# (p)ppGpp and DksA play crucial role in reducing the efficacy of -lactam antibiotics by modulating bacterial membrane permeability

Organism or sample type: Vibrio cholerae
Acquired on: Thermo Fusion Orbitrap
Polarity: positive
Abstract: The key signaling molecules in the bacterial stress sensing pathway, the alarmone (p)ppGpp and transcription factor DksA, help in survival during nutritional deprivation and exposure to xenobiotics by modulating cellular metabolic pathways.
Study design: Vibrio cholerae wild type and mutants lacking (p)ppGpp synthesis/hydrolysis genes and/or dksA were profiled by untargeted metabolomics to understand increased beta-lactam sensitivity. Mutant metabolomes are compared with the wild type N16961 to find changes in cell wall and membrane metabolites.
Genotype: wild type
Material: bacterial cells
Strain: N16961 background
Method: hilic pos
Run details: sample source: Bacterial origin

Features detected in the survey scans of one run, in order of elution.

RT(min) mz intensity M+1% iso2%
7.15 538.7635 1.3e4 - -
7.18 638.7008 7.7e4 - -
7.18 308.7721 6.2e4 - -
7.18 278.8298 5.7e4 - -
7.18 676.6567 5.2e4 - -
7.18 612.6767 5.1e4 - -
7.18 640.6984 3.6e4 - -
7.18 678.6549 3.0e4 - -
7.18 318.7838 2.1e4 - -
7.18 170.8592 1.3e4 - -
7.21 258.8784 4.4e4 - -
7.21 169.0374 3.9e4 - -
7.21 276.9078 3.7e4 - -
7.21 464.1432 2.6e4 - -
7.24 204.9276 5.9e4 - -
7.27 142.9481 8.1e4 - -
7.30 460.9242 8.6e4 - -
7.30 668.8944 8.5e4 - -
7.30 520.9196 7.9e4 - -
7.30 333.9556 5.1e4 - -
7.30 352.9153 4.6e4 - -
7.30 273.1672 3.8e4 - -
7.30 236.9335 3.7e4 - -
7.30 390.9108 3.5e4 - -
7.32 750.8974 8.2e4 - -
7.32 809.4408 7.8e4 105 -
7.32 706.9331 7.7e4 - -
7.32 602.9226 6.9e4 - -
7.32 162.9509 6.2e4 - -
7.32 82.9450 5.6e4 - -
7.32 548.9144 4.9e4 - -
7.35 322.9702 7.4e4 - -
7.35 567.9487 7.4e4 - -
7.35 686.4362 7.1e4 - -
7.35 645.4347 7.1e4 109 -
7.35 105.2789 6.6e4 - -
7.35 568.9795 6.6e4 - -
7.35 510.9379 6.5e4 - -
7.35 269.0400 6.5e4 - -
7.35 649.9514 6.2e4 - -
7.35 801.9321 6.0e4 - -
7.35 630.9174 6.0e4 - -
7.35 637.9255 5.8e4 - -
7.35 104.9821 5.7e4 - -
7.35 482.9428 5.6e4 - -
7.35 185.1148 5.2e4 - -
7.35 105.0043 5.1e4 - -
7.35 870.9402 5.1e4 - -
7.35 105.0025 4.9e4 - -
7.35 106.9717 4.8e4 - -
7.35 203.0811 4.7e4 - -
7.35 952.9433 4.3e4 - -
7.35 187.1459 4.1e4 - -
7.35 604.4333 4.0e4 - -
7.35 384.9082 3.5e4 - -
7.38 861.9217 9.0e4 - -
7.38 328.9542 8.9e4 - -
7.38 789.9516 8.5e4 - -
7.38 502.9712 8.3e4 - -
7.38 486.9764 7.6e4 - -
7.38 469.4482 7.5e4 - -
7.38 712.9205 7.4e4 - -
7.38 492.9424 7.1e4 - -
7.38 246.9331 7.1e4 - -
7.38 492.9600 7.0e4 - -
7.38 268.7407 6.9e4 - -
7.38 598.9903 6.5e4 - -
7.38 816.9265 6.3e4 - -
7.38 727.4385 6.1e4 139 -
7.38 719.9282 6.0e4 - -
7.38 804.9454 5.8e4 - -
7.38 328.9361 4.5e4 - -
7.38 308.9911 4.3e4 - -
7.41 598.9692 8.5e4 - -
7.41 734.9227 7.9e4 - -
7.41 563.9331 7.5e4 - -
7.41 599.9380 7.1e4 - -
7.41 270.9124 6.7e4 - -
7.41 186.9712 6.4e4 - -
7.41 570.9168 5.9e4 - -
7.41 251.9525 5.9e4 - -
7.41 467.1020 5.9e4 - -
7.41 187.0193 5.9e4 - -
7.41 788.9369 5.7e4 - -
7.41 269.2581 4.6e4 - -
7.41 318.9366 4.1e4 - -
7.41 564.9461 3.5e4 - -
7.44 520.9455 6.8e4 - -
7.44 105.0056 5.9e4 - -
7.44 187.0269 5.6e4 - -
7.44 269.0527 5.5e4 - -
7.44 204.9405 4.4e4 - -
7.47 340.8820 8.7e4 - -
7.47 226.9305 5.6e4 - -
7.47 258.9358 5.4e4 - -
7.47 153.0635 5.1e4 - -
7.47 284.8892 4.4e4 - -
7.47 220.9414 3.6e4 - -
7.47 122.9644 3.2e4 - -
7.50 242.8786 7.4e4 - -
7.50 308.8504 6.8e4 - -
7.50 310.8476 2.9e4 - -
7.50 348.8429 2.8e4 - -
7.50 348.8688 2.6e4 - -
7.50 244.8757 2.5e4 - -
7.50 324.8818 2.2e4 - -
7.50 80.9539 1.9e4 - -
7.50 414.8148 1.8e4 - -
7.50 220.9145 1.2e4 - -
7.53 266.8657 7.1e4 - -
7.53 324.8244 5.5e4 - -
7.53 202.8860 3.0e4 - -
7.53 260.8447 2.9e4 - -
7.53 300.8372 2.7e4 - -
7.53 326.8217 1.9e4 - -
7.53 302.8344 1.8e4 - -
7.53 262.8418 1.6e4 - -
7.53 318.8035 1.4e4 - -
7.53 408.8067 1.2e4 - -
7.53 328.8661 1.1e4 - -
7.53 470.8071 1.0e4 - -
7.56 200.8939 6.1e4 - -
7.56 258.8525 4.5e4 - -
7.56 180.9040 4.3e4 - -
7.56 138.9384 3.5e4 - -
7.56 316.8112 2.8e4 - -
7.56 260.8498 1.8e4 - -
7.56 300.8631 1.8e4 - -
7.56 169.0374 1.5e4 - -
7.56 382.7828 1.4e4 - -
7.56 87.0918 1.4e4 - -
7.56 227.2230 1.1e4 - -
7.56 384.7802 1.0e4 - -
7.56 364.8428 1.0e4 - -
7.56 122.9246 1.0e4 - -
7.56 486.7809 9.7e3 - -
7.56 376.7671 7.8e3 - -
7.56 338.7718 7.5e3 - -
7.56 422.8015 7.1e3 - -
7.56 388.8040 6.4e3 - -
7.59 162.8995 5.9e4 - -
7.59 282.8396 3.4e4 - -
7.59 340.7983 3.1e4 - -
7.59 218.8600 2.6e4 - -
7.59 358.9801 2.3e4 - -
7.59 111.0554 2.2e4 - -
7.59 98.9190 2.0e4 - -
7.59 278.8158 1.6e4 - -
7.59 318.8084 1.6e4 - -
7.59 334.7773 1.5e4 - -
7.59 394.2895 1.5e4 - -
7.59 336.7745 1.4e4 - -
7.59 342.7958 1.4e4 - -
7.59 334.7825 1.4e4 - -
7.59 213.2074 1.3e4 - -
7.59 238.8626 1.1e4 - -
7.59 366.8218 1.1e4 - -
7.59 298.8710 1.1e4 - -
7.59 380.7908 9.7e3 - -
7.59 202.8920 9.6e3 - -
7.59 358.8217 7.4e3 - -
7.59 344.8401 6.8e3 - -
7.59 376.7750 6.8e3 - -
7.59 236.8835 6.8e3 - -
7.62 96.9219 5.2e4 - -
7.62 131.1180 3.9e4 - -
7.62 276.8187 2.6e4 - -
7.62 348.0705 1.9e4 - -
7.62 234.8913 1.7e4 - -
7.62 194.8729 1.4e4 - -
7.62 314.2173 1.4e4 - -
7.62 398.7567 1.3e4 - -
7.62 79.9899 1.1e4 - -
7.62 376.2596 9.5e3 - -
7.62 374.7956 9.0e3 - -
7.62 548.7815 8.5e3 - -
7.62 179.0638 7.5e3 - -
7.62 400.7543 7.3e3 - -
7.62 402.7988 6.3e3 - -
7.62 536.6872 5.8e3 - -
7.65 312.7952 1.0e4 - -
7.65 356.8297 9.4e3 - -
7.65 284.8378 9.0e3 - -
7.65 564.7556 7.9e3 - -
7.65 220.8574 7.2e3 - -
7.65 338.8062 7.1e3 - -
7.68 158.9220 2.4e4 - -
7.68 254.8365 1.7e4 - -
7.68 270.8027 1.0e4 - -
7.68 268.8055 9.7e3 - -
7.68 247.1653 8.4e3 - -
7.68 252.8575 7.3e3 - -
7.68 236.8885 7.1e3 - -
7.68 399.1447 6.8e3 - -
7.68 380.8167 6.3e3 - -
7.71 274.8265 3.2e4 - -
7.71 332.7851 2.3e4 - -
7.71 352.7485 1.7e4 - -
7.71 276.8239 1.6e4 - -
7.71 350.7512 1.5e4 - -
